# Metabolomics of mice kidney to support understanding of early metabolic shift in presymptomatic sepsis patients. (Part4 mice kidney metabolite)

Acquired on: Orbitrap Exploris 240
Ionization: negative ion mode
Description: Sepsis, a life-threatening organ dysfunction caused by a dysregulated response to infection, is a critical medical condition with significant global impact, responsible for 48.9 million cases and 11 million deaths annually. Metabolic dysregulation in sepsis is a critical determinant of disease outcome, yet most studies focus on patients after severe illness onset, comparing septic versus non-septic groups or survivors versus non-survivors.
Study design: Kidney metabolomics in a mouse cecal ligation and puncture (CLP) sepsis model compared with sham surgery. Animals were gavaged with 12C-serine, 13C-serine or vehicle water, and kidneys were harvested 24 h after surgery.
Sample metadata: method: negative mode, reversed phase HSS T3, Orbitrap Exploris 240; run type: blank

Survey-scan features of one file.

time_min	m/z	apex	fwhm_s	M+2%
5.93	102.949	3.4e5	183	-
5.94	145.931	1.3e6	51	-
5.95	129.936	2.5e5	4	-
5.99	89.024	4.4e5	13	-
6.01	229.874	2.6e5	89	-
6.20	89.024	4.4e5	15	-
6.21	219.845	3.1e5	79	-
6.21	157.872	1.9e5	104	-
6.22	155.874	2.8e5	104	-
6.24	127.870	1.0e6	85	-
6.24	205.840	7.1e5	77	-
6.24	100.934	6.6e5	6	-
6.24	161.850	3.0e5	79	-
6.24	209.834	2.5e5	78	-
6.31	301.914	1.5e5	4	-
6.38	183.848	2.8e5	57	-
6.41	145.931	1.1e6	3	-
6.45	125.873	1.7e6	82	-
6.45	100.934	1.3e6	3	-
6.45	145.931	1.3e6	8	-
6.50	100.934	5.9e5	6	-
6.57	145.931	1.3e6	15	-
6.59	238.875	2.1e5	84	-
6.59	228.846	2.0e5	81	-
6.61	100.934	1.4e6	4	-
6.61	119.908	3.2e5	6	-
6.77	100.934	1.9e6	3	-
6.77	119.908	4.0e5	3	-
6.77	201.889	2.8e5	81	-
6.77	203.886	1.8e5	74	-
6.77	163.897	1.7e5	5	-
6.77	279.905	1.6e5	56	-
6.77	157.899	1.6e5	79	-
6.80	89.024	4.5e5	45	-
6.81	148.879	2.2e5	91	-
6.84	186.114	3.7e5	3	-
6.89	185.845	1.8e5	58	-
6.89	243.890	1.6e5	65	-
6.93	193.877	1.7e5	49	-
6.94	149.887	1.5e5	35	-
7.01	173.082	2.7e5	3	-
7.01	244.985	1.6e5	4	-
7.03	145.931	1.9e6	12	-
7.03	100.934	1.1e6	9	-
7.11	68.996	1.3e6	13	-
7.17	100.934	1.2e6	3	-
7.17	130.944	1.6e5	46	-
7.19	239.093	1.5e5	3	-
7.23	298.943	8.4e5	3	-
7.24	138.020	8.8e5	4	-
7.24	211.098	1.6e5	4	-
7.26	100.934	1.4e6	4	-
7.26	299.935	1.7e5	3	-
7.27	309.963	2.2e5	3	-
7.29	187.098	2.5e6	3	-
7.29	68.996	1.5e6	8	-
7.29	339.956	1.7e5	3	-
7.32	171.103	6.0e5	3	-
7.32	348.051	1.5e5	3	-
7.34	89.024	3.9e5	13	-
7.36	100.934	1.0e6	8	-
7.36	214.145	1.5e5	3	-
7.38	412.207	1.6e6	3	-
7.38	145.931	1.4e6	13	-
7.38	361.209	8.9e5	3	-
7.38	344.219	6.4e5	3	-
7.38	298.214	4.4e5	3	-
7.38	334.190	4.2e5	3	35
7.38	236.096	2.6e5	3	-
7.38	253.192	2.4e5	3	-
7.40	223.028	2.4e5	3	-
7.40	385.961	1.8e5	3	-
7.41	287.198	1.7e5	3	-
7.43	309.101	2.7e5	3	-
7.44	100.934	1.8e6	7	-
7.44	125.873	4.0e5	12	-
7.46	299.027	2.0e5	3	-
7.50	201.113	3.4e5	3	-
7.50	165.979	1.8e5	3	-
7.55	228.161	2.7e5	3	-
7.57	145.931	9.9e5	5	-
7.58	250.976	2.1e5	3	-
7.61	100.934	2.0e6	8	-
7.61	309.101	3.4e5	3	-
7.67	299.198	2.7e5	3	-
7.67	431.229	2.0e5	3	-
7.67	252.916	1.5e5	4	-
7.68	215.129	3.0e5	3	-
7.70	100.934	2.4e6	5	-
7.72	242.176	1.9e6	3	-
7.72	387.099	1.8e5	3	-
7.73	68.996	1.5e6	20	-
7.73	413.975	3.3e5	3	-
7.73	297.047	1.8e5	3	-
7.74	145.931	2.9e6	3	-
7.74	352.853	3.2e5	3	-
7.77	68.996	1.5e6	47	-
7.83	383.982	1.4e6	3	10
7.83	373.953	6.6e5	3	40
7.83	396.959	1.4e5	3	-
7.87	472.834	4.0e5	91	-
7.90	145.931	1.2e7	3	-
7.90	235.926	1.1e7	3	1
7.90	221.947	8.1e6	3	-
7.90	100.934	6.2e6	3	-
7.90	177.957	3.8e6	3	-
7.90	135.902	3.2e6	10	-
7.90	211.918	1.9e6	7	-
7.90	352.853	1.8e6	3	-
7.90	101.941	1.3e6	3	-
7.90	125.873	1.1e6	18	-
7.90	227.894	9.5e5	8	-
7.90	529.803	8.0e5	3	-
7.90	143.935	7.9e5	3	-
7.90	132.923	7.7e5	6	-
7.90	101.934	6.9e5	3	-
7.90	233.931	6.8e5	3	-
7.90	234.924	6.4e5	7	-
7.90	115.921	6.3e5	3	-
7.90	252.916	6.3e5	3	-
7.90	338.874	5.2e5	3	-
7.90	289.934	5.1e5	3	-
7.90	219.952	4.8e5	3	-
7.90	116.929	4.5e5	3	-
7.90	238.937	4.0e5	3	-
7.90	131.952	4.0e5	3	-
7.90	169.925	3.1e5	9	-
7.90	420.841	3.0e5	3	-
7.90	303.913	2.9e5	3	-
7.90	158.908	2.9e5	7	-
7.90	158.939	2.4e5	3	-
7.90	98.939	2.4e5	3	-
7.90	175.962	2.3e5	4	-
7.90	207.931	2.1e5	3	-
7.90	91.912	2.1e5	4	-
7.90	146.931	2.0e5	3	-
7.90	202.929	1.7e5	4	-
7.90	88.933	1.5e5	3	-
7.90	223.902	1.5e5	8	-
7.92	326.903	3.9e5	90	-
7.96	293.176	1.9e7	3	2
7.96	428.069	2.9e6	3	31
7.96	438.098	2.7e6	3	4
7.96	587.359	2.0e6	2	-
7.96	236.105	1.6e6	3	-
7.96	407.169	1.6e6	3	-
7.96	418.041	1.3e6	3	68
7.96	640.271	1.1e6	3	-
7.96	221.155	1.0e6	3	-
7.96	451.076	6.1e5	3	-
7.96	441.047	5.4e5	3	40
7.96	393.101	4.5e5	3	-
7.96	376.098	3.7e5	3	-
7.96	676.247	3.6e5	3	-
7.96	429.151	3.5e5	3	-
7.96	409.145	2.9e5	3	-
7.96	422.104	2.6e5	3	-
7.96	434.104	2.5e5	2	-
7.96	424.119	2.3e5	3	-
7.96	506.086	2.1e5	3	-
7.96	539.031	1.8e5	3	-
7.96	329.152	1.7e5	2	-
7.96	436.103	1.6e5	3	-
7.97	361.163	8.0e5	3	-
7.97	220.147	2.8e5	3	-
7.97	461.088	2.6e5	3	-
7.97	529.076	2.1e5	3	-
7.97	426.074	1.7e5	3	-
7.97	597.063	1.5e5	3	-
8.00	207.139	7.9e5	3	-
8.01	239.129	3.6e5	3	-
8.03	100.934	3.4e6	3	-
8.03	142.914	4.2e5	62	-
8.03	331.249	2.1e5	3	-
8.05	243.160	1.6e5	3	-
8.07	125.873	1.1e6	7	-
8.08	326.830	2.5e5	67	-
8.10	390.044	3.5e5	3	-
8.10	380.015	3.0e5	3	-
8.10	344.038	1.7e5	2	-
8.10	334.010	1.6e5	3	-
8.13	411.305	1.7e5	3	-
8.13	253.919	1.4e5	74	-
8.19	100.934	2.7e6	15	-
8.21	102.949	3.6e5	64	-
8.23	194.082	3.4e5	3	-
8.28	458.001	1.0e6	3	16
8.28	447.972	3.8e5	3	48
8.33	201.889	4.0e5	49	-
8.37	100.934	1.4e7	3	-
8.37	221.947	3.7e6	9	-
8.37	144.923	2.9e6	3	-
8.37	129.936	1.9e6	38	-
8.37	101.934	1.6e6	3	-
8.37	215.868	1.3e6	48	-
8.37	132.923	1.2e6	4	-
8.37	115.921	1.2e6	3	-
8.37	101.941	8.8e5	4	-
8.37	200.859	7.3e5	3	-
8.37	352.853	6.9e5	3	-
